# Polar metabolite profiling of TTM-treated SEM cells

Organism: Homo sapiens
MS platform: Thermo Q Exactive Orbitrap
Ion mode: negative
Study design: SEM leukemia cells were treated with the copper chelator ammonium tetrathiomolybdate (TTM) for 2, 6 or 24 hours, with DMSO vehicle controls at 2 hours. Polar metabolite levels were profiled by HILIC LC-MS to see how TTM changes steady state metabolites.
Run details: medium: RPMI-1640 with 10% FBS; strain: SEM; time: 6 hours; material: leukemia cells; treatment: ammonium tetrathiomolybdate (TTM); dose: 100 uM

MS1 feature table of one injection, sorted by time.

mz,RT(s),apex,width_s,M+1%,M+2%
870.589,88,1.1e6,32,-,-
822.580,88,1.0e6,38,-,-
872.603,88,7.4e5,28,-,-
269.248,88,7.1e5,21,-,-
724.529,88,4.4e5,20,-,-
720.499,88,3.7e5,23,-,-
393.768,88,3.1e5,12,-,-
381.229,88,2.7e5,5,-,-
826.562,88,2.3e5,16,-,-
792.542,89,3.4e6,31,-,-
842.559,89,7.7e5,15,58,-
298.942,89,5.2e5,7,-,-
487.986,89,4.7e5,33,-,-
699.498,89,4.1e5,28,-,-
714.510,89,3.6e5,24,-,-
253.217,89,3.6e5,21,-,-
840.541,89,3.3e5,11,-,-
517.316,89,2.7e5,9,-,-
312.972,89,2.7e5,6,-,-
554.288,89,2.5e5,9,-,-
275.979,90,2.5e6,16,-,-
297.152,90,2.1e6,11,-,-
868.574,90,1.3e6,22,-,-
798.250,90,1.1e6,14,66,-
767.547,90,7.8e5,35,-,-
94.112,90,7.4e5,13,-,-
866.557,90,6.9e5,17,-,-
369.979,90,6.9e5,9,-,-
860.612,90,6.5e5,25,59,-
768.557,90,6.3e5,47,-,-
363.977,90,6.0e5,20,-,-
351.004,90,5.2e5,13,-,-
778.564,90,5.2e5,31,-,-
313.238,90,5.0e5,18,-,-
334.000,90,5.0e5,18,-,-
268.982,90,4.7e5,11,-,-
806.593,90,4.6e5,60,49,-
616.472,90,4.4e5,16,-,-
277.144,90,4.1e5,23,-,-
530.287,90,3.6e5,24,-,-
